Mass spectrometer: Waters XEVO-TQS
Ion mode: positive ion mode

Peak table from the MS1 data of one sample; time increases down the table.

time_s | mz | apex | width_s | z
303 | 198.999 | 3.0e6 | 27 | -
305 | 157.888 | 2.2e7 | 12 | -
305 | 158.208 | 2.1e7 | 12 | -
305 | 158.144 | 2.1e7 | 6 | -
305 | 158.080 | 2.1e7 | 6 | -
305 | 157.824 | 2.0e7 | 8 | -
305 | 157.952 | 2.0e7 | 10 | -
305 | 158.016 | 1.8e7 | 10 | -
305 | 157.696 | 1.8e7 | 6 | -
305 | 158.336 | 1.5e7 | 6 | -
305 | 157.568 | 1.4e7 | 8 | -
305 | 157.632 | 1.3e7 | 10 | -
305 | 158.400 | 1.1e7 | 6 | -
305 | 464.273 | 1.1e7 | 14 | -
305 | 464.145 | 9.7e6 | 12 | -
305 | 464.209 | 8.4e6 | 14 | -
305 | 464.401 | 7.9e6 | 16 | -
305 | 463.888 | 7.4e6 | 16 | -
305 | 463.952 | 7.3e6 | 16 | -
305 | 463.824 | 6.6e6 | 14 | -
305 | 219.234 | 4.2e6 | 14 | -
305 | 195.221 | 3.8e6 | 151 | -
305 | 133.617 | 3.5e6 | 16 | -
305 | 337.052 | 3.2e6 | 47 | -
307 | 236.139 | 6.3e7 | 22 | -
307 | 236.075 | 6.2e7 | 31 | -
307 | 236.203 | 5.9e7 | 20 | -
307 | 235.947 | 5.9e7 | 27 | -
307 | 236.011 | 5.8e7 | 31 | -
307 | 236.331 | 5.4e7 | 27 | -
307 | 235.755 | 5.4e7 | 29 | -
307 | 235.819 | 5.3e7 | 31 | -
307 | 235.691 | 3.8e7 | 31 | -
307 | 235.627 | 3.0e7 | 31 | -
307 | 236.523 | 2.7e7 | 31 | -
307 | 236.587 | 1.6e7 | 31 | -
307 | 235.563 | 1.4e7 | 31 | -
307 | 236.651 | 1.4e7 | 33 | -
307 | 236.716 | 1.2e7 | 31 | -
307 | 236.908 | 1.1e7 | 29 | -
307 | 236.780 | 9.6e6 | 33 | -
307 | 128.878 | 6.1e6 | 75 | -
307 | 237.996 | 5.3e6 | 43 | -
307 | 170.823 | 5.3e6 | 43 | -
307 | 101.085 | 4.2e6 | 29 | -
307 | 237.740 | 4.0e6 | 31 | -
307 | 237.932 | 3.9e6 | 39 | -
307 | 170.631 | 3.9e6 | 45 | -
307 | 149.755 | 3.2e6 | 22 | -
307 | 113.829 | 3.2e6 | 18 | -
307 | 176.843 | 2.6e6 | 12 | -
309 | 509.345 | 1.5e7 | 12 | -
309 | 509.089 | 1.3e7 | 14 | -
309 | 178.252 | 1.0e7 | 102 | -
309 | 177.931 | 1.0e7 | 120 | -
309 | 222.180 | 4.7e6 | 84 | -
309 | 238.124 | 4.6e6 | 43 | -
309 | 179.853 | 4.2e6 | 18 | -
309 | 133.809 | 3.4e6 | 12 | -
309 | 114.213 | 3.1e6 | 12 | -
309 | 194.837 | 3.1e6 | 45 | -
311 | 553.329 | 1.9e7 | 12 | -
311 | 553.457 | 1.9e7 | 14 | -
311 | 553.585 | 1.8e7 | 12 | -
311 | 553.265 | 1.7e7 | 10 | -
311 | 552.880 | 1.5e7 | 14 | -
311 | 553.521 | 1.5e7 | 12 | -
311 | 553.201 | 1.4e7 | 14 | -
311 | 177.675 | 8.7e6 | 112 | -
311 | 178.444 | 7.1e6 | 73 | -
311 | 237.868 | 5.0e6 | 43 | -
311 | 114.149 | 4.5e6 | 12 | -
311 | 179.981 | 3.8e6 | 14 | -
311 | 180.237 | 3.4e6 | 18 | -
311 | 128.622 | 3.4e6 | 102 | -
311 | 133.873 | 3.3e6 | 14 | -
311 | 178.956 | 3.2e6 | 59 | -
311 | 55.679 | 2.8e6 | 27 | -
311 | 179.917 | 2.5e6 | 24 | -
311 | 180.045 | 2.5e6 | 27 | -
311 | 166.149 | 2.5e6 | 14 | -
313 | 235.883 | 5.6e7 | 31 | -
313 | 236.267 | 5.2e7 | 31 | -
313 | 236.395 | 5.1e7 | 27 | -
313 | 236.459 | 4.1e7 | 27 | -
313 | 552.304 | 2.8e7 | 6 | -
313 | 552.176 | 2.6e7 | 12 | -
313 | 552.368 | 2.6e7 | 6 | -
313 | 552.112 | 2.6e7 | 6 | -
313 | 552.240 | 2.3e7 | 8 | -
313 | 552.048 | 2.3e7 | 6 | -
313 | 552.432 | 2.3e7 | 6 | -
313 | 552.560 | 2.1e7 | 12 | -
313 | 551.920 | 2.0e7 | 6 | -
313 | 237.164 | 1.4e7 | 31 | -
313 | 237.228 | 1.3e7 | 29 | -
313 | 237.100 | 1.3e7 | 22 | -
313 | 552.752 | 1.2e7 | 12 | -
313 | 237.420 | 1.2e7 | 29 | -
313 | 237.292 | 1.1e7 | 27 | -
313 | 552.688 | 1.1e7 | 12 | -
313 | 237.356 | 1.1e7 | 27 | -
313 | 236.844 | 1.0e7 | 31 | -
313 | 237.484 | 7.6e6 | 31 | -
313 | 194.453 | 5.8e6 | 47 | -
313 | 237.612 | 4.9e6 | 39 | -
313 | 171.080 | 4.6e6 | 108 | -
313 | 128.814 | 4.3e6 | 73 | -
313 | 194.581 | 4.2e6 | 39 | -
313 | 133.938 | 3.7e6 | 112 | -
313 | 179.212 | 3.4e6 | 20 | -
313 | 162.947 | 3.2e6 | 12 | -
313 | 194.517 | 3.1e6 | 14 | -
313 | 295.049 | 2.7e6 | 16 | -
315 | 597.375 | 3.3e7 | 12 | -
315 | 596.991 | 3.0e7 | 12 | -
315 | 597.247 | 2.8e7 | 12 | -
315 | 597.503 | 2.5e7 | 12 | -
315 | 597.439 | 2.4e7 | 12 | -
315 | 597.631 | 2.1e7 | 12 | -
315 | 597.567 | 2.1e7 | 12 | -
315 | 597.695 | 1.5e7 | 10 | -
315 | 597.759 | 1.4e7 | 10 | -
315 | 178.380 | 9.0e6 | 110 | -
315 | 129.071 | 5.1e6 | 84 | -
315 | 295.305 | 4.6e6 | 33 | -
315 | 179.276 | 4.1e6 | 14 | -
315 | 118.184 | 3.4e6 | 22 | -
315 | 133.745 | 2.6e6 | 20 | -
317 | 178.188 | 1.1e7 | 110 | -
317 | 294.985 | 4.9e6 | 12 | -
317 | 55.871 | 4.5e6 | 43 | -
317 | 250.867 | 3.7e6 | 12 | -
317 | 55.743 | 3.3e6 | 37 | -
319 | 239.341 | 4.2e6 | 49 | -
319 | 279.745 | 4.1e6 | 47 | -
321 | 252.852 | 7.2e6 | 12 | -
321 | 171.208 | 5.5e6 | 84 | -
321 | 129.135 | 5.1e6 | 94 | -
321 | 128.686 | 4.6e6 | 82 | -
321 | 342.943 | 4.2e6 | 18 | -
321 | 193.620 | 4.2e6 | 35 | -
321 | 193.684 | 3.8e6 | 22 | -
323 | 293.192 | 9.1e6 | 18 | -
323 | 292.872 | 7.9e6 | 27 | -
323 | 253.172 | 7.1e6 | 29 | -
323 | 194.389 | 5.2e6 | 59 | -
323 | 253.044 | 5.2e6 | 12 | -
323 | 221.860 | 4.8e6 | 100 | -
325 | 68.616 | 5.9e6 | 69 | -
325 | 170.951 | 5.7e6 | 63 | -
325 | 253.492 | 5.3e6 | 31 | -
325 | 170.887 | 5.0e6 | 80 | -
325 | 117.928 | 3.9e6 | 55 | -
325 | 88.277 | 3.9e6 | 12 | -
327 | 148.859 | 1.9e7 | 14 | -
327 | 148.923 | 1.9e7 | 10 | -
327 | 149.115 | 1.7e7 | 10 | -
327 | 148.602 | 1.7e7 | 14 | -
327 | 157.952 | 1.6e7 | 8 | -
327 | 148.666 | 1.5e7 | 10 | -
327 | 157.760 | 1.5e7 | 8 | -
327 | 158.016 | 1.5e7 | 6 | -
327 | 158.272 | 1.4e7 | 6 | -
327 | 157.824 | 1.4e7 | 6 | -
327 | 157.888 | 1.3e7 | 8 | -
327 | 158.144 | 1.3e7 | 10 | -
327 | 157.696 | 1.2e7 | 8 | -
327 | 158.208 | 1.2e7 | 14 | -
327 | 158.336 | 1.0e7 | 8 | -
327 | 157.632 | 9.2e6 | 12 | -
327 | 148.474 | 8.5e6 | 10 | -
327 | 293.000 | 8.3e6 | 14 | -
327 | 177.611 | 7.4e6 | 128 | -
327 | 315.282 | 7.4e6 | 14 | -
327 | 292.744 | 6.3e6 | 35 | -
327 | 292.680 | 5.8e6 | 10 | -
327 | 315.090 | 5.3e6 | 12 | -
327 | 170.759 | 5.1e6 | 65 | -
327 | 308.751 | 4.5e6 | 20 | -
329 | 148.987 | 2.0e7 | 10 | -
329 | 149.051 | 2.0e7 | 10 | -
329 | 149.179 | 1.9e7 | 10 | -
329 | 148.794 | 1.9e7 | 14 | -
329 | 148.730 | 1.9e7 | 10 | -
329 | 149.243 | 1.8e7 | 10 | -
329 | 149.307 | 1.6e7 | 14 | -
329 | 148.538 | 1.6e7 | 10 | -
329 | 293.256 | 1.0e7 | 16 | -
329 | 74.123 | 9.3e6 | 59 | -
329 | 292.936 | 9.0e6 | 24 | -
329 | 293.064 | 8.9e6 | 18 | -
329 | 293.128 | 8.9e6 | 27 | -
329 | 293.320 | 8.6e6 | 18 | -
329 | 293.384 | 8.0e6 | 51 | -
329 | 293.448 | 7.6e6 | 16 | -
329 | 292.808 | 7.4e6 | 49 | -
329 | 280.193 | 6.6e6 | 41 | -
329 | 149.947 | 5.9e6 | 80 | -
329 | 308.943 | 5.8e6 | 14 | -
